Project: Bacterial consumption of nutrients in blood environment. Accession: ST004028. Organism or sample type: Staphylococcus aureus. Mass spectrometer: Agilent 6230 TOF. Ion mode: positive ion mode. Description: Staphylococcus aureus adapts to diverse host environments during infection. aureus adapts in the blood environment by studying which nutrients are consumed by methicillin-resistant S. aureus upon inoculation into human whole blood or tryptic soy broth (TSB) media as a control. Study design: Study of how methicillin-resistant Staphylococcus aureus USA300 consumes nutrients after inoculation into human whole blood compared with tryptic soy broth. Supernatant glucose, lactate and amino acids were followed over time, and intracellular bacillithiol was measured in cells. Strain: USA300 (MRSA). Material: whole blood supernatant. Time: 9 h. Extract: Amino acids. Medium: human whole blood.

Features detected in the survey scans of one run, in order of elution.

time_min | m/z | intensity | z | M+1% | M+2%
5.20 | 243.058 | 3.1e4 | - | - | -
5.20 | 295.160 | 2.3e4 | - | - | -
5.20 | 264.156 | 1.2e4 | - | - | -
5.20 | 272.262 | 1.0e4 | - | - | -
5.20 | 210.053 | 8.4e3 | - | - | -
5.20 | 318.176 | 7.7e3 | - | - | -
5.20 | 829.550 | 7.6e3 | - | - | -
5.20 | 431.242 | 7.0e3 | - | - | -
5.20 | 773.595 | 6.8e3 | - | - | -
5.22 | 812.615 | 3.6e4 | 1 | 46 | -
5.22 | 680.486 | 2.6e4 | 1 | 48 | -
5.22 | 624.366 | 1.7e4 | 1 | 42 | -
5.22 | 252.116 | 1.5e4 | - | - | -
5.22 | 532.237 | 1.0e4 | - | - | -
5.22 | 293.174 | 8.9e3 | - | - | -
5.22 | 850.562 | 7.9e3 | - | - | -
5.22 | 304.155 | 7.7e3 | - | - | -
5.22 | 422.306 | 7.6e3 | - | - | -
5.22 | 178.010 | 6.8e3 | - | - | -
5.23 | 751.572 | 3.9e4 | 1 | 52 | -
5.23 | 226.146 | 2.5e4 | - | - | -
5.23 | 212.135 | 1.8e4 | - | - | -
5.23 | 354.130 | 1.6e4 | - | - | -
5.23 | 355.121 | 1.6e4 | - | - | -
5.23 | 312.121 | 1.1e4 | - | - | -
5.23 | 286.276 | 1.1e4 | - | - | -
5.23 | 413.292 | 9.2e3 | - | - | -
5.23 | 177.088 | 9.0e3 | - | - | -
5.23 | 526.250 | 8.2e3 | - | - | -
5.23 | 107.048 | 8.1e3 | - | - | -
5.23 | 715.569 | 8.0e3 | - | - | -
5.23 | 116.059 | 7.6e3 | - | - | -
5.25 | 168.099 | 3.8e4 | - | - | -
5.25 | 149.063 | 2.3e4 | - | - | -
5.25 | 871.320 | 1.8e4 | 1 | 45 | -
5.25 | 400.315 | 9.3e3 | - | - | -
5.25 | 578.383 | 9.1e3 | - | - | -
5.25 | 229.092 | 8.7e3 | - | - | -
5.25 | 687.544 | 8.3e3 | - | - | -
5.25 | 282.131 | 7.5e3 | - | - | -
5.25 | 658.499 | 6.7e3 | - | - | -
5.25 | 565.361 | 6.7e3 | - | - | -
5.27 | 825.559 | 2.0e4 | - | - | -
5.27 | 833.371 | 1.5e4 | - | - | -
5.27 | 1073.709 | 1.3e4 | 1 | 67 | -
5.27 | 136.129 | 8.3e3 | - | - | -
5.27 | 537.870 | 7.9e3 | - | - | -
5.27 | 202.077 | 7.7e3 | - | - | -
5.27 | 952.392 | 7.3e3 | - | - | -
5.28 | 209.105 | 2.6e4 | - | - | -
5.28 | 210.112 | 1.4e4 | - | - | -
5.28 | 753.572 | 1.3e4 | - | - | -
5.28 | 549.083 | 1.2e4 | - | - | -
5.28 | 418.374 | 1.1e4 | - | - | -
5.28 | 706.259 | 9.6e3 | - | - | -
5.28 | 684.265 | 7.9e3 | - | - | -
5.30 | 136.043 | 3.9e4 | - | - | -
5.30 | 673.530 | 3.6e4 | 1 | 46 | -
5.30 | 690.563 | 3.3e4 | - | - | -
5.30 | 136.068 | 2.4e4 | - | - | -
5.30 | 848.305 | 2.1e4 | 1 | 41 | -
5.30 | 165.057 | 1.9e4 | - | - | -
5.30 | 411.187 | 1.7e4 | - | - | -
5.30 | 202.218 | 1.0e4 | - | - | -
5.30 | 214.054 | 8.3e3 | - | - | -
5.30 | 195.122 | 7.2e3 | - | - | -
5.30 | 1008.495 | 6.8e3 | - | - | -
5.30 | 354.990 | 6.6e3 | - | - | -
5.32 | 695.509 | 2.3e4 | 1 | 56 | -
5.32 | 508.381 | 2.0e4 | - | - | -
5.32 | 297.064 | 1.8e4 | - | - | -
5.32 | 490.224 | 1.7e4 | - | - | -
5.32 | 355.125 | 1.6e4 | - | - | -
5.32 | 119.017 | 1.2e4 | - | - | -
5.32 | 214.255 | 1.2e4 | - | - | -
5.32 | 400.308 | 9.1e3 | - | - | -
5.33 | 742.548 | 2.9e4 | 1 | 50 | -
5.33 | 493.284 | 2.5e4 | - | - | -
5.33 | 713.510 | 2.1e4 | 1 | 46 | -
5.33 | 539.386 | 9.7e3 | - | - | -
5.33 | 971.686 | 9.2e3 | - | - | -
5.33 | 749.556 | 9.1e3 | - | - | -
5.33 | 282.127 | 8.5e3 | - | - | -
5.35 | 629.297 | 1.2e4 | - | - | -
5.35 | 881.364 | 1.1e4 | - | - | -
5.35 | 816.285 | 9.8e3 | - | - | -
5.35 | 792.573 | 8.9e3 | - | - | -
5.35 | 1075.712 | 7.5e3 | - | - | -
5.37 | 316.144 | 3.2e4 | - | - | -
5.37 | 246.245 | 2.5e4 | - | - | -
5.37 | 794.570 | 1.5e4 | - | - | -
5.37 | 1018.701 | 1.4e4 | 1 | 64 | -
5.37 | 193.091 | 1.2e4 | - | - | -
5.37 | 798.329 | 1.2e4 | - | - | -
5.37 | 664.459 | 1.0e4 | - | - | -
5.37 | 691.563 | 1.0e4 | - | - | -
5.37 | 578.392 | 9.4e3 | - | - | -
5.37 | 397.218 | 9.3e3 | - | - | -
5.37 | 541.241 | 9.2e3 | - | - | -
5.37 | 717.578 | 8.7e3 | - | - | -
5.37 | 466.340 | 7.1e3 | - | - | -
5.37 | 1045.398 | 6.7e3 | - | - | -
5.38 | 192.159 | 3.7e4 | - | - | -
5.38 | 568.341 | 3.3e4 | 1 | 35 | -
5.38 | 536.276 | 3.2e4 | 1 | 29 | -
5.38 | 647.513 | 2.3e4 | - | - | -
5.38 | 646.506 | 2.1e4 | - | - | -
5.38 | 197.124 | 2.1e4 | - | - | -
5.38 | 506.363 | 2.0e4 | - | - | -
5.38 | 56.050 | 1.9e4 | - | - | -
5.38 | 427.261 | 1.9e4 | - | - | -
5.38 | 570.357 | 1.6e4 | - | - | -
5.38 | 314.234 | 1.5e4 | - | - | -
5.38 | 716.398 | 1.5e4 | - | - | -
5.38 | 731.600 | 1.4e4 | - | - | -
5.38 | 582.303 | 1.3e4 | - | - | -
5.38 | 498.251 | 1.3e4 | - | - | -
5.38 | 318.301 | 1.2e4 | - | - | -
5.38 | 220.156 | 1.2e4 | - | - | -
5.38 | 552.242 | 1.1e4 | - | - | -
5.38 | 281.156 | 7.7e3 | - | - | -
5.38 | 669.492 | 7.4e3 | - | - | -
5.40 | 433.246 | 3.8e4 | 1 | 37 | -
5.40 | 360.205 | 3.8e4 | - | - | -
5.40 | 449.242 | 3.6e4 | - | - | -
5.40 | 57.060 | 2.6e4 | - | - | -
5.40 | 354.229 | 2.4e4 | - | - | -
5.40 | 312.217 | 2.3e4 | - | - | -
5.40 | 189.089 | 2.3e4 | - | - | -
5.40 | 310.204 | 2.3e4 | - | - | -
5.40 | 411.260 | 2.0e4 | - | - | -
5.40 | 480.349 | 1.9e4 | - | - | -
5.40 | 492.268 | 1.8e4 | - | - | -
5.40 | 591.323 | 1.6e4 | - | - | -
5.40 | 450.253 | 1.3e4 | - | - | -
5.40 | 393.221 | 1.3e4 | - | - | -
5.40 | 592.344 | 1.1e4 | - | - | -
5.40 | 552.404 | 1.1e4 | - | - | -
5.40 | 591.398 | 1.1e4 | - | - | -
5.40 | 632.489 | 1.1e4 | - | - | -
5.40 | 394.247 | 1.0e4 | - | - | -
5.40 | 560.318 | 1.0e4 | - | - | -
5.40 | 440.235 | 1.0e4 | - | - | -
5.40 | 344.219 | 9.6e3 | - | - | -
5.40 | 365.191 | 9.0e3 | - | - | -
5.40 | 69.068 | 8.8e3 | - | - | -
5.40 | 369.244 | 8.8e3 | - | - | -
5.40 | 636.431 | 8.3e3 | - | - | -
5.40 | 717.377 | 7.8e3 | - | - | -
5.40 | 734.570 | 7.7e3 | - | - | -
5.42 | 202.122 | 3.1e4 | - | - | -
5.42 | 583.422 | 3.0e4 | - | - | -
5.42 | 286.203 | 2.5e4 | - | - | -
5.42 | 637.431 | 2.3e4 | - | - | -
5.42 | 235.098 | 1.7e4 | - | - | -
5.42 | 819.626 | 1.6e4 | - | - | -
5.42 | 572.368 | 1.4e4 | - | - | -
5.42 | 580.310 | 1.1e4 | - | - | -
5.42 | 242.130 | 9.7e3 | - | - | -
5.42 | 414.316 | 8.0e3 | - | - | -
5.42 | 444.327 | 7.8e3 | - | - | -
5.42 | 582.419 | 7.6e3 | - | - | -
5.42 | 826.226 | 7.3e3 | - | - | -
5.43 | 263.092 | 2.3e4 | - | - | -
5.43 | 218.211 | 2.0e4 | - | - | -
5.43 | 290.164 | 1.9e4 | - | - | -
5.43 | 129.067 | 1.5e4 | - | - | -
5.43 | 61.056 | 1.3e4 | - | - | -
5.43 | 895.624 | 1.2e4 | - | - | -
5.43 | 532.393 | 1.2e4 | - | - | -
5.43 | 594.346 | 1.1e4 | - | - | -
5.43 | 156.139 | 8.8e3 | - | - | -
5.45 | 659.414 | 3.3e4 | - | - | -
5.45 | 146.981 | 2.6e4 | - | - | -
5.45 | 271.157 | 2.0e4 | - | - | -
5.45 | 299.090 | 1.7e4 | - | - | -
5.45 | 650.455 | 1.6e4 | - | - | -
5.45 | 657.398 | 1.5e4 | - | - | -
5.45 | 502.334 | 1.3e4 | - | - | -
5.45 | 485.266 | 1.3e4 | - | - | -
5.45 | 99.091 | 9.9e3 | - | - | -
5.45 | 322.195 | 8.0e3 | - | - | -
5.47 | 291.049 | 3.2e4 | - | - | -
5.47 | 402.116 | 2.9e4 | - | - | -
5.47 | 250.228 | 2.6e4 | - | - | -
5.47 | 204.040 | 2.4e4 | - | - | -
5.47 | 203.081 | 2.3e4 | - | - | -
5.47 | 256.181 | 2.3e4 | - | - | -
5.47 | 70.065 | 1.6e4 | - | - | -
5.47 | 183.098 | 1.4e4 | - | - | -
5.47 | 316.213 | 1.3e4 | - | - | -
5.47 | 876.569 | 1.0e4 | - | - | -
5.47 | 266.177 | 8.9e3 | - | - | -
5.48 | 193.171 | 3.7e4 | - | - | -
5.48 | 151.087 | 2.8e4 | - | - | -
5.48 | 272.027 | 2.7e4 | - | - | -
5.48 | 215.130 | 2.3e4 | - | - | -
5.48 | 298.029 | 2.1e4 | - | - | -
5.48 | 141.136 | 1.7e4 | - | - | -
5.48 | 240.155 | 1.6e4 | - | - | -
